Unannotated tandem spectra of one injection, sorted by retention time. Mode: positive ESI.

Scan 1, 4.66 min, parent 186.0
very strong (70-100%): 144.0 | medium (10-30%): 126.9, 154.0, 168.0, 169.1 | weak (0-10%): 69.9, 121.2, 137.0, 139.0, 141.9, 143.1, 157.9, 167.0, 186.1

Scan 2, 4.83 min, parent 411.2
very strong (70-100%): 193.0 | strong (30-70%): 175.0, 316.1, 352.2, 369.2, 376.2 | medium (10-30%): 288.1, 306.1, 315.3, 324.2, 334.2, 392.3, 393.3, 394.2

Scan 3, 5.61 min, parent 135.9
very strong (70-100%): 103.8, 106.9 | strong (30-70%): 118.0 | medium (10-30%): 92.9, 105.9, 108.0, 119.0, 136.0 | weak (0-10%): 69.2, 93.8, 109.0, 114.9, 117.2, 121.1

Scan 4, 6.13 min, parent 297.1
very strong (70-100%): 279.2 | medium (10-30%): 237.1, 281.1 | weak (0-10%): 192.1, 205.1, 219.2, 230.2, 234.1, 247.2, 261.2, 262.2, 265.0, 267.1, 278.1

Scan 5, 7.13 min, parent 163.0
very strong (70-100%): 135.0 | strong (30-70%): 121.0, 132.9, 145.0 | medium (10-30%): 105.0, 106.9, 148.9, 163.0 | weak (0-10%): 80.9, 93.0, 109.0, 117.2, 130.8, 147.8

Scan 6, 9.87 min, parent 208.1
very strong (70-100%): 180.0 | medium (10-30%): 93.9, 166.0, 191.9, 193.1, 208.1 | weak (0-10%): 133.1, 147.0, 151.0, 164.0, 175.7, 180.9, 189.1, 190.0

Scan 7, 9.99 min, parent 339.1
very strong (70-100%): 185.0, 321.1 | medium (10-30%): 123.1, 194.1, 210.2, 212.2, 281.2, 307.1, 309.3, 322.4 | weak (0-10%): 171.1, 177.1, 242.0, 279.6

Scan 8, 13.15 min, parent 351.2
very strong (70-100%): 175.1, 177.1, 333.2, 334.2 | strong (30-70%): 158.1, 290.1, 291.1 | medium (10-30%): 145.0, 201.0, 292.1, 342.3 | weak (0-10%): 157.0, 307.2, 318.0

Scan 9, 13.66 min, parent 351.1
very strong (70-100%): 177.1, 333.2 | strong (30-70%): 158.1, 175.1, 332.2, 334.3 | medium (10-30%): 224.2, 260.1, 291.2, 293.0, 307.2, 315.2, 329.8, 341.6

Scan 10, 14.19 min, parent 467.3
very strong (70-100%): 449.2 | medium (10-30%): 287.1, 305.2, 347.2, 450.3 | weak (0-10%): 202.9, 257.2, 288.2, 329.1, 339.2, 423.3, 436.8, 437.4, 448.1

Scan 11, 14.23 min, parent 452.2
very strong (70-100%): 434.2 | strong (30-70%): 250.2 | medium (10-30%): 406.2 | weak (0-10%): 218.2, 302.2, 308.1, 320.1, 359.2, 360.3, 374.4, 402.3, 416.3, 420.1, 433.3

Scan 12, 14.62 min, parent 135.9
very strong (70-100%): 107.0 | strong (30-70%): 93.0, 103.9, 108.0, 117.8, 127.2, 136.1 | medium (10-30%): 78.9 | weak (0-10%): 94.0, 95.0, 104.8, 115.7, 117.0, 121.9

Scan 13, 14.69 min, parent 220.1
very strong (70-100%): 203.1 | strong (30-70%): 137.0 | medium (10-30%): 204.2 | weak (0-10%): 118.9, 120.9, 160.0, 187.1, 188.2, 192.1, 201.1, 202.1, 205.2, 218.0, 220.2

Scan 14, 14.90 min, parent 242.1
very strong (70-100%): 223.2 | strong (30-70%): 147.1, 153.1, 183.0, 185.1, 198.2, 209.1, 213.1, 214.2, 224.1, 226.1, 241.8 | medium (10-30%): 157.0, 227.0

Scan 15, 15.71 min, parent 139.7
very strong (70-100%): 121.9 | medium (10-30%): 121.2, 140.0 | weak (0-10%): 94.9, 95.9, 96.9, 97.9, 98.8, 111.0

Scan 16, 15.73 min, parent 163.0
very strong (70-100%): 144.9 | medium (10-30%): 133.0, 134.9 | weak (0-10%): 100.9, 105.0, 106.7, 117.0, 121.0, 131.0, 132.0, 147.1, 148.8, 163.0

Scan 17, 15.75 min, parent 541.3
very strong (70-100%): 379.2 | strong (30-70%): 361.2 | medium (10-30%): 380.2 | weak (0-10%): 203.1, 362.3, 405.5, 451.1, 495.0, 497.1, 505.1, 506.2, 509.2, 511.9, 523.4

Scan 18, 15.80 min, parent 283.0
very strong (70-100%): 265.2 | strong (30-70%): 209.0, 247.2, 251.0 | medium (10-30%): 109.0, 134.0, 135.1, 195.1, 221.3, 225.2, 239.2, 264.1, 267.0, 273.3

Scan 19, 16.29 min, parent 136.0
very strong (70-100%): 107.0, 117.9 | strong (30-70%): 93.0, 103.9, 136.2 | medium (10-30%): 77.0, 102.9, 107.9 | weak (0-10%): 78.7, 90.7, 94.2, 117.0, 121.9, 128.7

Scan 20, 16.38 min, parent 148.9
very strong (70-100%): 116.9 | medium (10-30%): 107.0, 121.0 | weak (0-10%): 83.0, 93.0, 102.0, 105.0, 119.9, 130.0, 131.1, 132.3, 133.0, 149.0

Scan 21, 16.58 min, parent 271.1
very strong (70-100%): 197.0, 253.2 | strong (30-70%): 137.0, 239.2, 243.2 | medium (10-30%): 106.9, 125.0, 187.0, 199.0, 241.3, 242.4, 252.2, 255.2, 262.1

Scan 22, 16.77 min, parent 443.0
very strong (70-100%): 425.3 | strong (30-70%): 397.2, 424.1 | medium (10-30%): 306.5, 311.3, 347.2, 353.2, 375.6, 381.3, 396.2, 398.8, 411.3, 420.3, 434.0

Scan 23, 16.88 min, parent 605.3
very strong (70-100%): 443.3 | medium (10-30%): 309.1, 442.2, 574.4, 575.2, 587.4 | weak (0-10%): 428.3, 444.2, 543.1, 546.7, 559.2, 562.0, 573.3, 586.4

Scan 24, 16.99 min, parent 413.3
very strong (70-100%): 394.3 | strong (30-70%): 353.2, 354.4, 370.3, 381.3, 395.3, 396.3 | medium (10-30%): 310.2, 311.4, 336.0, 338.3, 380.2, 385.4, 390.2

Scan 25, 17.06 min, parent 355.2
very strong (70-100%): 267.0 | strong (30-70%): 201.1, 337.2 | medium (10-30%): 285.0, 323.2, 339.1 | weak (0-10%): 197.0, 211.1, 293.2, 295.1, 297.2, 309.1, 322.5, 346.4

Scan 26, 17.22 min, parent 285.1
very strong (70-100%): 197.0, 253.1, 267.1 | strong (30-70%): 211.2 | medium (10-30%): 137.0, 179.1, 229.0, 235.3, 239.1, 249.0, 257.2, 266.1, 269.0, 285.5

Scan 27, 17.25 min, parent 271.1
very strong (70-100%): 197.1, 239.1, 253.2 | strong (30-70%): 225.2, 238.3 | medium (10-30%): 133.2, 136.9, 145.1, 157.0, 211.0, 213.2, 224.4, 226.0, 227.2

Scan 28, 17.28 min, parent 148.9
very strong (70-100%): 116.9 | medium (10-30%): 107.0, 121.0 | weak (0-10%): 80.9, 92.8, 102.2, 105.0, 106.0, 126.8, 131.0, 132.9, 139.5, 141.4, 149.0

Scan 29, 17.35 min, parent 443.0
very strong (70-100%): 424.3 | strong (30-70%): 355.3, 384.9, 397.3, 411.2, 425.2, 433.6 | medium (10-30%): 306.1, 309.1, 357.1, 399.3, 409.3, 413.1, 414.2

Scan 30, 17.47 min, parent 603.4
very strong (70-100%): 441.3 | medium (10-30%): 339.2, 427.3, 442.3, 467.2, 559.6, 585.6, 586.3, 594.6 | weak (0-10%): 309.1, 409.4, 511.5, 572.3, 587.5

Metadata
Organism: Actaea racemosa
Acquired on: LTQ XL
Sample: material: commercial supplement
Title: Analysis of botanicals and botanical supplements by LC-MS/MS-based molecular networking: approaches for annotating plant metabolites and authentication
